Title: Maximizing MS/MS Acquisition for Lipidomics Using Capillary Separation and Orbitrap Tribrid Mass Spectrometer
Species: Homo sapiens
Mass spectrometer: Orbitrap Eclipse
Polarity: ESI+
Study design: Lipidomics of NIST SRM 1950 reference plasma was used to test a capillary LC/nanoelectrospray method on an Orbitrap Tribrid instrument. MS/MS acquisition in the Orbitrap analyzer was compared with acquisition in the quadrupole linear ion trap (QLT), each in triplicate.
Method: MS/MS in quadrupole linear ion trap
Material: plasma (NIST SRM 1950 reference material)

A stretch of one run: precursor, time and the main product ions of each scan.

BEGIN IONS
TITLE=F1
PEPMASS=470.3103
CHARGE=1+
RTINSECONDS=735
59.007 233
86.977 239
88.915 211
99.960 329
119.041 228
123.009 373
133.024 670
142.058 598
156.098 527
184.073 323
202.168 205
216.120 192
256.991 217
328.114 228
363.428 213
370.171 999
391.927 366
393.443 200
399.283 433
417.073 369
424.144 203
452.277 401
END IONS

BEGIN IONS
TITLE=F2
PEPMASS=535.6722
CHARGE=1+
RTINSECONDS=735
102.048 654
123.089 456
184.013 353
202.186 999
206.261 233
258.146 317
271.105 251
285.014 470
299.054 314
340.696 228
343.011 279
369.767 220
371.389 226
385.451 290
391.788 248
397.302 474
406.419 228
414.712 248
415.144 244
481.165 218
485.515 258
486.969 426
END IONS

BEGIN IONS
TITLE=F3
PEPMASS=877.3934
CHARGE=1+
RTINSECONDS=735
119.066 136
120.851 102
128.938 105
200.052 101
273.007 123
284.819 207
324.243 146
328.143 186
345.102 145
437.304 999
450.188 257
462.211 730
464.325 155
482.556 114
485.116 140
489.128 145
491.333 104
537.225 109
569.381 105
724.454 106
750.193 111
788.346 156
END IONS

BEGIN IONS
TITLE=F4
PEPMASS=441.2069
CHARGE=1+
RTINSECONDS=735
99.025 178
119.122 999
120.034 37
352.060 60
END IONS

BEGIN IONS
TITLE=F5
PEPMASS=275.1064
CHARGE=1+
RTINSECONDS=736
57.027 148
71.021 88
81.087 104
85.015 125
95.126 143
104.973 999
109.109 144
119.025 86
120.986 88
123.143 105
133.147 112
135.020 85
173.188 125
174.983 242
177.040 85
191.089 110
197.027 402
215.180 139
219.054 163
229.257 104
247.101 116
257.172 312
END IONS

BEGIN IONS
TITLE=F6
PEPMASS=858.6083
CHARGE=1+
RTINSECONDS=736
119.134 777
135.137 371
280.822 433
297.347 392
308.072 509
415.021 615
437.068 757
437.427 337
438.256 352
480.970 422
509.266 374
553.575 525
619.993 424
626.957 335
685.572 388
695.945 364
700.499 416
724.253 999
727.353 325
742.363 419
790.667 394
822.197 407
END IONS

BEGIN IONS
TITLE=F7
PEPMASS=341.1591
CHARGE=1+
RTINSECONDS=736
55.035 131
56.994 48
73.012 999
75.062 52
80.977 101
85.122 55
91.008 962
94.976 60
99.071 978
123.123 65
133.059 49
153.069 38
161.182 42
164.957 48
176.999 140
202.023 38
225.233 48
267.149 54
281.014 75
285.119 40
323.198 98
324.984 428
END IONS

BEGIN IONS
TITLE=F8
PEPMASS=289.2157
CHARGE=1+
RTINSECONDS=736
56.993 326
69.066 239
81.024 238
84.899 400
91.013 258
95.108 314
99.088 777
107.028 308
109.062 409
116.015 427
119.036 296
121.060 704
133.166 243
137.089 247
145.044 245
149.054 222
187.111 214
215.197 258
219.089 250
229.016 637
243.147 448
271.139 999
END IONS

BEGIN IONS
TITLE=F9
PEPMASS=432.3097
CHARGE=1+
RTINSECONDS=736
69.888 61
108.134 50
119.161 586
135.150 999
147.076 154
281.113 163
415.184 78
END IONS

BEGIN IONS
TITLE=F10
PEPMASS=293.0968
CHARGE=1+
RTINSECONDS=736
57.064 71
58.909 125
80.984 116
85.003 68
95.130 191
101.119 999
102.110 130
109.062 93
121.072 93
123.026 812
145.057 91
149.048 165
181.056 107
197.062 187
202.089 228
205.173 103
209.001 159
218.971 198
233.227 113
237.143 185
250.971 69
275.315 120
END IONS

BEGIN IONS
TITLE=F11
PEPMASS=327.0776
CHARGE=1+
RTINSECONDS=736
56.983 146
69.050 86
80.980 115
83.022 48
91.084 82
99.017 307
102.019 61
109.085 74
123.019 103
138.969 69
143.128 78
154.007 62
175.171 49
196.137 59
202.161 155
216.119 54
221.037 803
224.990 268
227.067 65
239.018 999
310.164 61
311.137 53
END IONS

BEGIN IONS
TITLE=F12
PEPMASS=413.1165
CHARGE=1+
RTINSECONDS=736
71.043 52
81.043 65
83.025 41
85.109 58
97.097 41
99.040 39
105.145 34
107.121 50
111.063 85
115.032 66
119.107 999
123.095 50
129.090 86
133.062 842
135.105 128
149.071 47
156.949 39
202.063 61
278.927 66
353.074 36
385.224 34
395.099 40
END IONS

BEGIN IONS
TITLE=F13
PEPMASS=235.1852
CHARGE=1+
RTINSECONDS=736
56.974 999
67.015 39
81.041 62
91.053 720
95.130 60
101.093 39
105.100 211
109.033 37
119.068 77
121.076 37
123.063 87
133.055 64
143.033 41
147.115 39
157.103 103
161.088 42
175.078 48
179.042 960
189.139 38
193.112 65
217.130 76
220.126 316
END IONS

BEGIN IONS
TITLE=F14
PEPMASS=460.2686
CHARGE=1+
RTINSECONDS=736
72.979 120
91.020 145
119.071 98
120.083 62
148.989 96
166.999 78
223.078 31
225.104 34
341.016 171
343.020 50
358.960 999
429.108 292
END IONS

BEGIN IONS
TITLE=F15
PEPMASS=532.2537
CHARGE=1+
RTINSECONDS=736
73.022 87
90.967 60
118.116 652
119.063 999
120.102 325
123.036 50
133.147 65
135.086 65
149.015 330
166.993 231
195.155 48
202.104 50
221.032 414
224.995 466
227.000 111
239.148 781
295.125 149
299.004 359
355.119 58
369.005 74
411.984 47
515.225 84
END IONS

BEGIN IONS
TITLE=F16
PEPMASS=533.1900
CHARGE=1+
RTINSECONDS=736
59.937 327
99.021 104
102.108 558
118.012 148
119.119 999
120.061 349
129.045 82
133.056 151
149.036 218
166.929 119
221.114 236
222.203 142
225.007 292
226.089 257
239.109 540
240.117 285
281.006 82
295.168 146
298.875 113
359.941 84
516.510 91
517.154 150
END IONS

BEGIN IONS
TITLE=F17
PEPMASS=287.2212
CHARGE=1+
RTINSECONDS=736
54.914 179
56.982 325
69.020 507
95.132 190
99.047 623
109.039 186
111.135 489
125.002 260
134.990 169
159.009 157
161.836 174
171.164 152
173.061 161
175.038 181
185.078 183
199.124 229
200.921 428
201.971 810
213.180 196
225.038 179
227.248 198
269.141 999
END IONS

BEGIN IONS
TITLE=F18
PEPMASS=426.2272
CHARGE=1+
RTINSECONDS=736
56.950 99
71.034 148
81.113 35
97.121 35
121.119 132
133.106 32
139.088 331
149.087 35
157.143 31
185.111 320
202.761 47
203.137 999
END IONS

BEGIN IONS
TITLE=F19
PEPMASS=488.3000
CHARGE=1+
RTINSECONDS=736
119.118 999
135.001 221
281.132 41
415.265 74
END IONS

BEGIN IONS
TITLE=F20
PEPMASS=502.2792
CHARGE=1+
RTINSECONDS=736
88.048 999
89.075 169
119.131 139
120.064 56
135.128 30
END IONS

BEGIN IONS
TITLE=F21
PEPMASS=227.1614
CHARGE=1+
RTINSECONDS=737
54.981 999
56.947 44
69.036 31
72.954 181
83.017 475
95.051 40
97.045 31
106.990 30
109.072 33
121.052 39
123.085 49
140.942 36
169.127 37
209.118 56
END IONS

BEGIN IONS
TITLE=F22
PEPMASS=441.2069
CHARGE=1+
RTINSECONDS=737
73.053 30
91.066 32
119.081 999
120.128 44
132.952 49
149.028 62
167.006 63
221.036 223
239.104 328
298.985 55
355.006 35
END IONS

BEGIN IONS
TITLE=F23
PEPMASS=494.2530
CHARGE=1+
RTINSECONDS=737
80.056 999
119.099 503
123.093 60
133.031 30
135.114 119
183.974 67
202.023 56
246.112 35
285.186 40
328.341 36
386.118 38
448.120 32
454.181 35
END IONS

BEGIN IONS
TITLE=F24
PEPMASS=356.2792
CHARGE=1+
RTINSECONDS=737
56.960 87
60.000 104
68.984 52
72.976 268
73.946 83
83.002 86
85.016 999
91.004 265
92.002 63
102.059 50
108.114 49
123.099 60
144.096 46
177.142 55
202.104 65
270.003 80
285.064 158
285.909 304
286.219 188
297.188 177
303.197 61
310.178 73
END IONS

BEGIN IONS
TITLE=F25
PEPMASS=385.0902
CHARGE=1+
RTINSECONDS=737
72.975 59
91.005 54
99.121 95
102.108 51
118.839 42
119.148 999
149.004 62
159.927 31
166.971 47
202.112 33
221.063 139
225.032 296
226.999 52
239.083 138
244.015 36
295.078 39
299.092 81
END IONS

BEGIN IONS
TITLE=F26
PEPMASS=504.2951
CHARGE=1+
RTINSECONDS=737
68.937 37
72.059 67
74.046 42
88.058 999
89.023 338
90.089 876
119.103 542
120.046 147
121.043 58
123.088 73
135.075 104
142.017 35
174.113 54
284.235 30
290.099 36
300.064 31
334.678 45
416.933 38
END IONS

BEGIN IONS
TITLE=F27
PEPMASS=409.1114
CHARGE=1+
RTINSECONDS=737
85.083 113
91.109 118
95.025 84
121.140 108
123.033 139
133.111 175
193.239 161
202.065 205
203.004 147
210.826 172
229.073 940
244.997 185
247.002 109
271.004 999
289.060 109
306.951 94
333.091 97
349.026 294
351.184 89
363.379 86
368.309 89
391.221 285
END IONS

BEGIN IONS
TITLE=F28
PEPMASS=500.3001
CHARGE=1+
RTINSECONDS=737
58.940 44
74.041 37
86.094 999
88.977 49
102.003 39
117.033 38
118.997 86
123.056 31
132.990 77
135.066 33
177.061 30
429.340 31
454.067 87
472.352 31
483.123 34
END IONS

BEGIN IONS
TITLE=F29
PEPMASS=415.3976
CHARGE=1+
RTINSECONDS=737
118.940 999
129.131 64
133.149 492
135.109 757
END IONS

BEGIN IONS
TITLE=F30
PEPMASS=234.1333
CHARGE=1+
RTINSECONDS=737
55.007 238
70.101 57
71.038 88
81.074 66
82.925 104
84.046 60
88.971 99
93.070 72
98.925 68
101.121 92
107.086 62
108.085 57
111.024 554
121.989 120
123.101 56
129.100 103
147.019 132
155.000 671
173.046 927
199.153 86
205.918 57
217.101 999
END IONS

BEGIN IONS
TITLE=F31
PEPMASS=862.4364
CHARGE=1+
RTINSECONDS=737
80.935 172
119.052 999
135.118 167
290.218 172
314.175 168
316.880 271
342.877 272
368.341 200
415.109 647
437.275 216
440.178 201
486.073 414
602.610 204
606.951 156
652.137 270
670.013 164
696.558 346
727.544 382
744.725 440
758.264 190
764.572 212
845.358 288
END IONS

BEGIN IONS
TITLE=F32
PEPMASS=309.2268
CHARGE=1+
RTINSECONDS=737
56.946 135
68.974 80
71.011 55
72.951 204
81.096 52
83.039 56
85.045 97
91.075 189
95.083 82
97.112 71
121.052 49
125.043 48
133.055 55
161.058 89
208.968 51
221.035 808
224.808 231
225.134 219
226.979 68
237.038 52
238.931 999
293.164 106
END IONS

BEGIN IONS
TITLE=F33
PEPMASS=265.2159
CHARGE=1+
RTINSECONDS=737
56.929 749
69.006 420
81.064 412
82.956 465
95.039 593
105.064 398
109.111 408
117.087 498
121.060 508
123.103 503
132.929 345
135.071 439
145.063 337
149.026 858
159.123 467
161.004 384
173.021 370
177.018 475
186.992 427
205.059 999
209.135 773
237.207 395
END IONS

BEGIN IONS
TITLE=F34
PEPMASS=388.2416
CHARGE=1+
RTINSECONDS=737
57.042 91
70.992 129
83.053 69
84.015 71
85.048 99
100.982 155
110.969 189
122.993 58
129.022 475
146.969 220
174.999 202
176.010 126
201.994 102
227.072 92
228.000 84
232.081 59
275.031 59
285.033 65
331.046 188
331.362 99
332.125 999
355.061 71
END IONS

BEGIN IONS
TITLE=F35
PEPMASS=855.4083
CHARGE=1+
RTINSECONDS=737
119.030 761
122.887 68
132.989 106
181.164 75
241.994 86
243.202 61
299.262 91
310.210 74
437.284 914
438.163 759
439.231 999
440.051 487
440.372 227
441.124 214
455.209 105
552.087 98
560.979 88
584.317 85
737.257 73
777.340 71
811.470 110
855.404 214
END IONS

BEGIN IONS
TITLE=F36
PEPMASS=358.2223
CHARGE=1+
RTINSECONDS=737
54.999 70
98.985 999
135.096 72
161.037 126
191.079 712
225.190 55
269.142 142
END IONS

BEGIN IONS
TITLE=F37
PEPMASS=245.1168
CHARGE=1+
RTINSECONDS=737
54.976 155
83.098 275
83.990 249
99.074 276
115.030 130
119.101 180
125.053 126
133.098 147
145.067 275
147.005 167
156.993 156
159.102 136
161.020 310
163.006 273
170.994 289
175.213 127
181.086 130
189.052 999
199.130 191
204.033 357
217.020 219
227.201 317
END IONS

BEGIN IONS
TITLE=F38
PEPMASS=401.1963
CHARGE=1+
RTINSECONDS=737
57.001 117
60.889 201
81.019 135
111.021 111
119.078 537
121.013 191
123.061 160
133.175 240
137.014 77
164.948 84
174.946 119
201.126 104
205.122 80
213.076 76
225.132 77
230.911 81
288.982 280
302.170 102
323.230 86
326.988 103
345.103 999
383.408 144
END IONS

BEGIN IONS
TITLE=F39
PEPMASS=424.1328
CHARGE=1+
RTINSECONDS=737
54.957 32
56.894 101
87.037 34
98.986 999
123.044 129
136.154 75
157.154 35
175.171 33
202.141 35
235.243 30
254.974 32
272.170 30
283.119 51
284.867 93
334.729 67
352.144 32
378.415 32
406.375 44
END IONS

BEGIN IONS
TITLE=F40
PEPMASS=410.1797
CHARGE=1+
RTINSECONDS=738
55.962 549
84.038 320
84.953 428
100.076 921
118.985 319
122.979 471
133.099 431
155.952 999
176.823 332
184.111 384
193.069 305
194.983 335
216.866 339
228.799 527
229.208 497
229.978 493
271.826 569
272.157 889
357.058 766
357.415 314
367.936 334
392.311 345
END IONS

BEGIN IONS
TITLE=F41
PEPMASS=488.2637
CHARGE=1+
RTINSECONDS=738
74.071 886
119.119 999
135.088 214
281.141 40
415.258 58
END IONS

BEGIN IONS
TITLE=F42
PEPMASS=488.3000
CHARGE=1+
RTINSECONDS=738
74.045 668
75.081 120
119.088 999
120.060 291
129.020 31
135.032 223
136.126 53
281.147 31
415.310 36
416.189 61
END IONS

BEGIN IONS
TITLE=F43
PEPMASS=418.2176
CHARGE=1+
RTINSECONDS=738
119.061 999
120.078 965
121.089 280
122.105 38
END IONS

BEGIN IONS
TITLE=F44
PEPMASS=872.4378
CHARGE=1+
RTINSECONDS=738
119.086 999
133.033 70
135.128 124
441.320 249
END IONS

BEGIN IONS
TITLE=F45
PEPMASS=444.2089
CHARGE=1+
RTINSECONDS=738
56.959 65
71.035 124
119.065 122
120.043 49
121.099 53
139.074 150
185.123 238
203.161 999
239.060 35
240.082 32
END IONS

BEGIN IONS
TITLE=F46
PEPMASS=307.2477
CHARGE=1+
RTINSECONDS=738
56.983 156
58.974 375
68.998 106
81.074 110
95.122 106
98.985 104
109.080 144
111.100 67
113.058 73
121.133 477
123.035 102
135.125 95
137.075 85
161.062 75
213.029 264
215.076 68
247.273 108
251.203 72
261.223 92
271.133 103
289.073 143
307.252 999
END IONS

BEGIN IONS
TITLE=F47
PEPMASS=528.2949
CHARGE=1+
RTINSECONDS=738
114.126 999
119.031 273
133.086 39
135.084 61
END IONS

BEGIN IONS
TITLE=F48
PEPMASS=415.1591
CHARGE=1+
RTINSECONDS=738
108.040 50
129.115 83
133.136 620
135.122 999
147.098 35
151.095 33
END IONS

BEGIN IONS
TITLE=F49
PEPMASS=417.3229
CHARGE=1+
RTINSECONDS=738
120.017 999
121.022 266
135.095 36
END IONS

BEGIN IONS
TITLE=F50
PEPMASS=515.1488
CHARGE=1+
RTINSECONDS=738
83.038 65
100.138 999
119.089 648
120.060 122
121.040 56
135.031 33
416.257 32
421.039 52
END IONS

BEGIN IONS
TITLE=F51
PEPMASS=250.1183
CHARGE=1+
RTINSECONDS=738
55.003 261
56.965 352
58.012 253
58.962 202
79.034 521
81.052 999
84.092 502
87.002 262
93.123 144
95.114 114
99.050 455
101.094 530
104.899 192
117.954 151
119.134 153
123.125 195
145.006 260
148.143 128
161.089 213
192.971 116
193.973 481
232.012 551
END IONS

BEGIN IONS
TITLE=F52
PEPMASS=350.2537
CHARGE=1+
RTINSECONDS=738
56.988 87
81.089 147
94.990 119
98.972 230
121.012 78
123.128 144
133.059 414
134.937 96
142.998 582
145.131 76
146.923 73
147.981 85
158.930 116
171.134 999
184.137 73
202.134 277
218.057 80
230.054 77
256.227 84
286.207 74
304.343 100
332.300 74
END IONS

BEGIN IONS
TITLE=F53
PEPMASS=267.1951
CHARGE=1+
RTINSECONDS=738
54.959 255
57.022 999
66.996 335
68.924 365
81.075 577
82.999 550
95.108 430
97.075 265
99.090 337
109.110 501
111.090 200
121.000 362
123.038 301
133.958 303
135.103 210
136.980 201
177.092 589
195.147 257
211.192 327
226.081 594
250.123 344
251.098 298
END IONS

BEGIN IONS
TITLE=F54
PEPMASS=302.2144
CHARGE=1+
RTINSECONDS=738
54.964 153
56.970 124
67.015 377
80.983 143
85.067 151
95.042 192
97.050 55
99.037 999
102.061 367
104.935 58
107.087 58
109.082 79
113.032 333
123.031 155
131.080 95
140.950 81
145.067 63
163.037 82
165.130 83
202.088 151
213.138 111
284.228 91
END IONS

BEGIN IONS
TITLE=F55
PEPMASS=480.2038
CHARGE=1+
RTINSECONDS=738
84.001 67
123.036 59
148.971 108
184.197 57
201.980 89
212.036 54
223.077 109
225.218 65
226.889 98
241.116 143
242.930 61
284.938 62
286.202 60
296.993 123
298.239 54
298.925 78
328.356 51
346.083 217
357.161 59
389.026 85
421.044 115
462.168 999
END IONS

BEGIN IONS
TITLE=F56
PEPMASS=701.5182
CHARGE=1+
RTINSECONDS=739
149.128 142
167.010 100
221.194 283
222.084 99
224.997 127
225.955 110
226.950 151
228.028 117
239.237 192
240.024 107
241.013 173
268.322 399
269.333 459
286.276 999
287.279 591
295.217 121
297.045 120
299.031 97
299.965 184
302.010 129
371.056 112
437.232 200
END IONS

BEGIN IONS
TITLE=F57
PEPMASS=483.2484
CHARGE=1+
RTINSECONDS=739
69.052 298
70.061 342
81.051 226
84.113 297
85.097 148
102.100 648
123.102 757
133.066 154
184.227 524
202.086 730
203.121 194
216.091 579
245.106 196
284.068 271
284.696 566
285.185 999
334.654 438
335.123 210
379.433 167
391.703 158
392.241 237
412.976 348
END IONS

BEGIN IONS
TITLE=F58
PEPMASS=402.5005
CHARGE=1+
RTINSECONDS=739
54.935 46
73.001 58
81.100 32
91.004 35
99.012 999
119.056 451
135.005 92
143.022 30
149.045 122
166.982 87
202.107 53
221.052 226
224.975 524
227.004 56
239.025 298
251.114 45
295.095 281
299.122 131
313.131 118
END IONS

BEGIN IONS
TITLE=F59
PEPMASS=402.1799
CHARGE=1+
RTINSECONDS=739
56.973 737
71.050 906
148.971 816
201.053 355
202.116 822
222.943 326
224.005 543
225.943 555
227.161 803
228.059 390
240.047 403
242.057 488
291.211 333
293.105 387
297.126 376
298.089 999
300.059 346
302.008 523
332.116 528
387.325 696
387.966 419
388.322 496
END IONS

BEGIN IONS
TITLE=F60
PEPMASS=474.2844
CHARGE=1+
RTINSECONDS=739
61.930 47
73.005 57
90.982 45
119.096 999
119.972 48
133.126 35
135.083 103
149.037 174
167.023 149
173.073 33
221.080 288
225.083 357
227.032 45
239.018 383
281.049 86
295.105 208
299.034 320
313.118 50
355.047 36
369.124 239
END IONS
